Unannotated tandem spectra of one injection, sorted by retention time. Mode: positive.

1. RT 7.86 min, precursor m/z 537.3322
pk 537.3320 100
pk 497.2810 2
pk 307.2579 2
pk 200.9521 4
pk 64.9816 1

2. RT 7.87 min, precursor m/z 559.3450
pk 559.3421 100
pk 307.2618 4
pk 226.9509 5
pk 216.9201 7
pk 90.9757 6

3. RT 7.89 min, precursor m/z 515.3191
pk 515.3181 100

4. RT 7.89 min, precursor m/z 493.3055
pk 493.3055 100

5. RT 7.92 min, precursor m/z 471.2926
pk 471.2861 100
pk 200.9498 19
pk 158.9622 24
pk 82.9459 16

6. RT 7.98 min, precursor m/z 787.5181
pk 787.5171 100
pk 378.9150 1
pk 310.9272 1
pk 226.9514 1
pk 200.9524 1
pk 174.9561 1

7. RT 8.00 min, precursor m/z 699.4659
pk 699.4658 100
pk 226.9512 1

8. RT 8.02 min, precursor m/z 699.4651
pk 699.4655 100
pk 419.2579 3
pk 342.8947 1
pk 226.9510 5
pk 158.9626 2

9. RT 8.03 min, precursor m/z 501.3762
pk 501.3764 100
pk 226.9525 15
pk 221.1131 6
pk 158.9627 10
pk 90.9778 8

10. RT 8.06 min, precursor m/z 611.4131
pk 611.4125 100
pk 336.9303 1
pk 226.9498 2
pk 216.9208 2
pk 200.9516 11
pk 158.9644 2

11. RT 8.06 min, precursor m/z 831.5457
pk 831.5444 100
pk 554.2582 2
pk 553.2534 4
pk 420.9193 2
pk 352.9036 2
pk 226.9514 12
pk 200.9556 1
pk 158.9649 2

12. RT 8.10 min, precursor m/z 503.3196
pk 503.3183 100
pk 501.3691 3
pk 284.2683 3
pk 283.2621 8
pk 128.9557 3

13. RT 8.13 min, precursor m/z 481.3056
pk 481.3042 100
pk 479.3300 8
pk 218.9193 5
pk 216.9204 4
pk 80.9483 3

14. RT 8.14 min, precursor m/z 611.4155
pk 611.4144 100
pk 226.9486 2
pk 216.9215 1
pk 200.9525 16
pk 158.9617 2
pk 90.9793 1

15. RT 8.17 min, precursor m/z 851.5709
pk 851.5688 100
pk 394.8845 1
pk 310.9275 1
pk 226.9544 1
pk 200.9527 2
pk 174.9542 1
pk 158.9650 1
pk 128.9547 1
pk 90.9784 1

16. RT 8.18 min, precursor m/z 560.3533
pk 560.3521 100
pk 309.2785 3
pk 128.9523 1
pk 90.9768 2

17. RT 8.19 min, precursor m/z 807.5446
pk 807.5435 100
pk 226.9509 1
pk 200.9511 1
pk 158.9657 1
pk 140.0693 1

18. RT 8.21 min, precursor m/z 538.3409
pk 538.3398 100
pk 336.9290 1
pk 309.2727 2
pk 218.9206 1
pk 216.9261 2
pk 200.9529 13
pk 90.9781 3

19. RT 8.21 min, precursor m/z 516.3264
pk 516.3268 100
pk 309.2791 4

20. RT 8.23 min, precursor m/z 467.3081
pk 467.3079 100
pk 309.2741 5

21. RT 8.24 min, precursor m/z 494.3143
pk 494.3130 100
pk 309.2769 2
pk 158.9623 3
pk 128.9503 2

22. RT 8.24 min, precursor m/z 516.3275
pk 516.3266 100
pk 128.9534 10

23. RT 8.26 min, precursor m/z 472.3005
pk 472.2986 100
pk 200.9517 18
pk 90.9756 7

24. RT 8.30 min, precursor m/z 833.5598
pk 833.5590 100

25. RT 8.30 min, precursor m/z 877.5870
pk 877.5847 100
pk 336.9257 1
pk 226.9517 1
pk 200.9528 2

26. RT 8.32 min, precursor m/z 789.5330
pk 789.5335 100

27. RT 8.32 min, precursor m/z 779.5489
pk 779.5491 100
pk 368.8924 1
pk 309.2827 3
pk 301.2093 1
pk 226.9514 1
pk 200.9530 1
pk 128.9519 1

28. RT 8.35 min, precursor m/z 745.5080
pk 745.5073 100
pk 226.9515 1
pk 200.9511 1

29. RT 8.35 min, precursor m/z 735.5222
pk 735.5227 100
pk 401.2952 1
pk 309.2774 1
pk 200.9530 1

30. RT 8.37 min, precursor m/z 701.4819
pk 701.4811 100
pk 226.9524 2
pk 158.9642 1

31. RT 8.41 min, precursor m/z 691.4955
pk 691.4960 100
pk 689.4875 4
pk 416.8956 3
pk 310.9256 4
pk 226.9508 28
pk 216.9236 14
pk 200.9544 4
pk 162.9958 4
pk 158.9645 6
pk 128.9549 4

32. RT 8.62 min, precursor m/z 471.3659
pk 471.3651 100
pk 200.9520 12

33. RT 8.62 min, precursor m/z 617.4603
pk 617.4612 100
pk 602.0239 2
pk 584.3760 1
pk 583.8792 3
pk 583.3760 3
pk 558.0168 11
pk 540.0063 37
pk 478.9959 2
pk 477.9905 13
pk 475.9958 8
pk 457.9774 2
pk 455.9899 6
pk 415.9754 7
pk 413.9789 4
pk 395.9682 2
pk 393.9709 7
pk 373.9619 2
pk 354.9391 1
pk 353.9570 2
pk 352.9437 1
pk 351.9593 3
pk 333.9551 2
pk 331.9560 4
pk 290.9255 2
pk 289.9402 2
pk 269.9352 3
pk 206.9711 2
pk 125.9910 1

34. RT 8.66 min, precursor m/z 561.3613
pk 561.3593 100
pk 559.5153 8
pk 559.3779 3
pk 559.1353 5
pk 311.2915 4
pk 226.9512 4
pk 218.9228 5
pk 200.9512 5
pk 158.9650 5

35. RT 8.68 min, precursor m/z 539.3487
pk 539.3491 100
pk 537.3358 6
pk 311.2887 6
pk 284.2911 5
pk 256.2610 5
pk 200.9512 49
pk 184.8927 5
pk 158.9629 5
pk 128.9516 7

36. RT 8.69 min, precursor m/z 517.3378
pk 517.3340 100
pk 515.3648 2
pk 311.2991 3
pk 184.8878 2

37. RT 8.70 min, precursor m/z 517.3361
pk 517.3334 100
pk 515.4062 7
pk 264.8478 5
pk 200.9507 6
pk 184.8847 10
pk 128.9528 5

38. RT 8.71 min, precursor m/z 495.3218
pk 495.3223 100
pk 285.1809 6
pk 226.9534 21
pk 184.8893 10
pk 158.9646 16
pk 90.9779 11

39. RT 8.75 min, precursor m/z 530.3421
pk 530.3419 100
pk 208.8886 4
pk 200.9528 18
pk 190.9244 3
pk 184.8902 4
pk 158.9660 4

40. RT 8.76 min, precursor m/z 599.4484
pk 599.4488 100
pk 597.6000 3
pk 597.3881 3
pk 596.6042 3
pk 312.3250 4
pk 311.2931 3
pk 226.9497 3
pk 200.9522 24
pk 192.9199 3
pk 190.9226 3

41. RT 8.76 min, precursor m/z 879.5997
pk 879.5995 100
pk 540.8949 1
pk 404.9034 2
pk 336.9259 6
pk 226.9501 5
pk 216.9241 2
pk 200.9534 3

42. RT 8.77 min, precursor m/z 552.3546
pk 552.3571 37
pk 550.6287 100
pk 226.9534 20
pk 216.9186 12
pk 90.9774 12

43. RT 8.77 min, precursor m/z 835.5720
pk 835.5760 100
pk 833.5623 3
pk 833.4573 1
pk 498.8873 1
pk 430.9129 1
pk 362.9252 1
pk 310.9254 1
pk 226.9509 5
pk 218.9202 1
pk 200.9520 1
pk 158.9640 2
pk 140.0701 1

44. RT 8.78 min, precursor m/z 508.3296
pk 508.3311 100
pk 184.8897 14
pk 90.9777 8

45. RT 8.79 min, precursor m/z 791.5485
pk 791.5496 100
pk 789.5293 1
pk 226.9509 1
pk 200.9491 1
pk 158.9646 1

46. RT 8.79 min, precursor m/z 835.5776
pk 835.5742 100
pk 832.5204 4
pk 498.9010 6
pk 362.9230 14
pk 336.9295 5
pk 294.9372 7
pk 226.9523 37
pk 200.9506 11
pk 158.9645 6
pk 90.9779 4

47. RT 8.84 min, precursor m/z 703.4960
pk 703.4967 100
pk 430.9122 1
pk 362.9237 1
pk 294.8694 1
pk 252.8741 1
pk 226.9511 10
pk 200.9539 2
pk 158.9643 4
pk 90.9781 1

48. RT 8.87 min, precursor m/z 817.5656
pk 817.5654 100
pk 793.8283 1
pk 482.7571 1
pk 420.8955 1
pk 410.8580 1
pk 352.8990 1
pk 226.9511 3
pk 216.9246 1
pk 200.9524 3
pk 158.9649 2

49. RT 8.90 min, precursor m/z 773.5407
pk 773.5411 100
pk 708.4772 3
pk 635.1499 2
pk 368.8889 2
pk 362.9287 2
pk 329.2412 2
pk 232.9072 2
pk 226.9520 14
pk 200.9503 3
pk 158.9644 5

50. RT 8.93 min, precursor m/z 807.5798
pk 807.5809 100
pk 464.8649 4
pk 400.8222 4
pk 336.9292 8
pk 264.9286 4
pk 242.9322 4
pk 226.9518 16
pk 216.9226 4
pk 200.9508 15
pk 158.9628 8
pk 128.9576 4

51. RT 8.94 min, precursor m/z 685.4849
pk 685.4877 100
pk 226.9507 9
pk 218.9215 4
pk 216.9201 6
pk 200.9529 5

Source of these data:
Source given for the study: Marine Sediment
Mass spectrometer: impact
Study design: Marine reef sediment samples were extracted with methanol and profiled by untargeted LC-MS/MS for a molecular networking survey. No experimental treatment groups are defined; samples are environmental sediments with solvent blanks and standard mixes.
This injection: material: marine reef sediment; extract: 50% methanol; method: C18 RP-UHPLC, positive mode, Bruker maXis Impact
Study: SEED Sediment Samples Dec 2018
